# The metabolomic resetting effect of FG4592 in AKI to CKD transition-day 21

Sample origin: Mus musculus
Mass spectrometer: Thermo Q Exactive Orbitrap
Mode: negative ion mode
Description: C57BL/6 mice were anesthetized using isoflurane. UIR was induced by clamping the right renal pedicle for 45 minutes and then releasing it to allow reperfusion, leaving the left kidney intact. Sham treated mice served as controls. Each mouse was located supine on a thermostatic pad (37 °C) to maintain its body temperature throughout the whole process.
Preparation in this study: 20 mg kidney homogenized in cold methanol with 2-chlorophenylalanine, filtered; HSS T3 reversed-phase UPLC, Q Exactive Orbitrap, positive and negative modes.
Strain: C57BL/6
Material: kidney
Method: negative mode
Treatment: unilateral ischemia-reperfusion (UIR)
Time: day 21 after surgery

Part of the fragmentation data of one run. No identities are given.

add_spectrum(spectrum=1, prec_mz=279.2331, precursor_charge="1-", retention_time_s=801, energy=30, ions=[(59.0121, 2), (65.9489, 1), (86.9070, 1), (114.0984, 1), (121.0279, 2), (122.0317, 2), (179.1066, 6), (217.1945, 1), (232.9253, 7), (261.1875, 1), (279.2335, 100)])

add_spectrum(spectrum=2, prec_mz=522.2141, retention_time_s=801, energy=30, ions=[(78.9574, 15), (152.9947, 100), (171.0052, 4), (391.2365, 3), (435.2527, 11)])

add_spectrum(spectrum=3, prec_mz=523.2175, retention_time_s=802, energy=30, ions=[(61.9868, 53), (78.9575, 17), (96.9584, 8), (152.9947, 100), (153.9979, 5), (171.0048, 3), (391.2351, 19), (435.2515, 8)])

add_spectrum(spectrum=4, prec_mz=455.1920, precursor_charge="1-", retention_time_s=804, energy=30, ions=[(99.9244, 32), (115.9194, 26), (116.9269, 5), (125.9271, 4), (126.9284, 4), (155.9511, 10), (200.9654, 4), (391.2349, 84), (392.2362, 12), (409.2455, 65), (410.2460, 6), (411.1840, 3), (412.1926, 12), (455.1931, 100)])

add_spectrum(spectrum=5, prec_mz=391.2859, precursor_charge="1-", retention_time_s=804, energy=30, ions=[(82.9303, 1), (106.0019, 1), (106.0985, 1), (150.9281, 1), (215.0125, 1), (255.2340, 1), (304.2663, 1), (365.3084, 1), (373.2258, 1), (391.2863, 100)])

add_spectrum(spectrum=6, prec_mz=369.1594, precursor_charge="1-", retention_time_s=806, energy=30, ions=[(53.0114, 29), (65.0406, 35), (78.1032, 41), (89.0906, 42), (124.9286, 40), (162.0780, 47), (209.0658, 65), (294.6838, 43), (323.1548, 100)])

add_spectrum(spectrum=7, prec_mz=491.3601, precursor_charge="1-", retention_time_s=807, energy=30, ions=[(116.9272, 12), (180.0658, 8), (433.2637, 100), (434.2655, 18)])

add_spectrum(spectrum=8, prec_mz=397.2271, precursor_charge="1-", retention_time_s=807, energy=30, ions=[(96.9586, 8), (397.2271, 100)])

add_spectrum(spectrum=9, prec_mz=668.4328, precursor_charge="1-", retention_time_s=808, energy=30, ions=[(152.9946, 4), (255.2332, 98), (256.2365, 26), (293.1799, 100), (294.1825, 7)])

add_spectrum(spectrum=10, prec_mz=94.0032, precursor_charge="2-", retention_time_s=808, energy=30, ions=[(50.0019, 5), (52.3974, 3), (64.2383, 4), (65.0129, 100), (65.9970, 40), (66.0080, 7), (66.0332, 8), (67.0284, 8), (68.0124, 24), (76.9684, 52), (79.9558, 5), (94.0033, 60), (111.9615, 4), (113.2994, 4), (119.3057, 4), (128.1190, 4), (161.2942, 4), (164.7691, 4), (175.7178, 5), (185.3970, 4)])

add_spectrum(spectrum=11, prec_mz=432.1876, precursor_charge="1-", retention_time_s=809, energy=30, ions=[(100.9319, 3), (115.9193, 100), (116.9194, 85), (117.9175, 96), (118.9239, 3), (152.9943, 3), (173.9540, 4), (174.9519, 4), (177.9017, 14), (178.9109, 22), (194.9053, 4), (227.0471, 42), (255.0187, 5), (269.0349, 6), (355.1682, 31), (356.1725, 14), (385.1812, 28), (386.1854, 3), (413.1818, 3), (414.1858, 5), (415.3248, 4), (432.1939, 30)])

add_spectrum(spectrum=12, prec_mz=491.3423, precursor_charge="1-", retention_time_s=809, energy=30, ions=[(180.0658, 13), (433.2639, 100), (434.2657, 20)])
